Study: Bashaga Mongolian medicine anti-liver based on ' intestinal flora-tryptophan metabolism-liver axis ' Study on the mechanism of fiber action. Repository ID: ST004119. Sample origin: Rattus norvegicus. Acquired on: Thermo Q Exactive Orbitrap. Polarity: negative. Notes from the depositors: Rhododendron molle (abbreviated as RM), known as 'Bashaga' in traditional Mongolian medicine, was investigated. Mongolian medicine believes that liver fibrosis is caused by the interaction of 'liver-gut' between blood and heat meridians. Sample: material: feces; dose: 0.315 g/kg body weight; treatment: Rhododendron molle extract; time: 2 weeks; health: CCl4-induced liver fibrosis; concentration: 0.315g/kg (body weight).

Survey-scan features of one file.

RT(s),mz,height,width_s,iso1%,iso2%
630,357.1736,9.7e4,8,-,-
630,397.1682,8.5e4,8,-,-
630,365.2305,8.3e4,8,-,-
630,705.5293,6.0e4,11,-,-
630,527.3037,4.6e4,15,-,-
630,376.8528,4.6e4,11,-,-
630,452.9221,4.2e4,13,-,-
630,747.3770,4.2e4,11,-,-
630,785.5765,3.4e4,32,-,-
632,419.3170,1.3e5,9,-,-
632,541.2625,1.1e5,9,-,-
632,355.3214,9.0e4,17,-,-
632,778.5665,6.3e4,11,-,-
632,427.2148,6.2e4,17,-,-
632,519.0722,5.9e4,13,-,-
632,612.3142,4.5e4,19,-,-
632,102.9554,4.2e4,19,-,-
632,323.2589,3.9e4,15,-,-
632,704.5200,3.0e4,17,-,-
634,388.2855,3.7e5,6,29,-
634,433.3321,1.6e5,11,-,-
634,223.8402,6.3e4,17,-,-
634,116.9606,5.7e4,41,-,-
634,199.9108,4.9e4,36,-,-
634,342.8723,4.9e4,28,-,-
634,563.2672,4.6e4,11,-,-
634,304.9370,4.0e4,11,-,-
634,196.0247,3.7e4,24,-,-
634,157.0106,3.7e4,34,-,-
634,456.2724,3.6e4,15,-,-
634,360.9157,3.5e4,49,-,-
634,128.9273,3.5e4,17,-,-
634,285.8410,3.4e4,26,-,-
636,427.2978,5.3e5,9,30,-
636,663.3566,2.2e5,23,42,-
636,455.3187,1.1e5,9,-,-
636,382.1450,1.0e5,9,-,-
636,416.3378,7.9e4,11,-,-
636,471.3793,7.7e4,17,-,-
636,185.9678,6.9e4,24,-,-
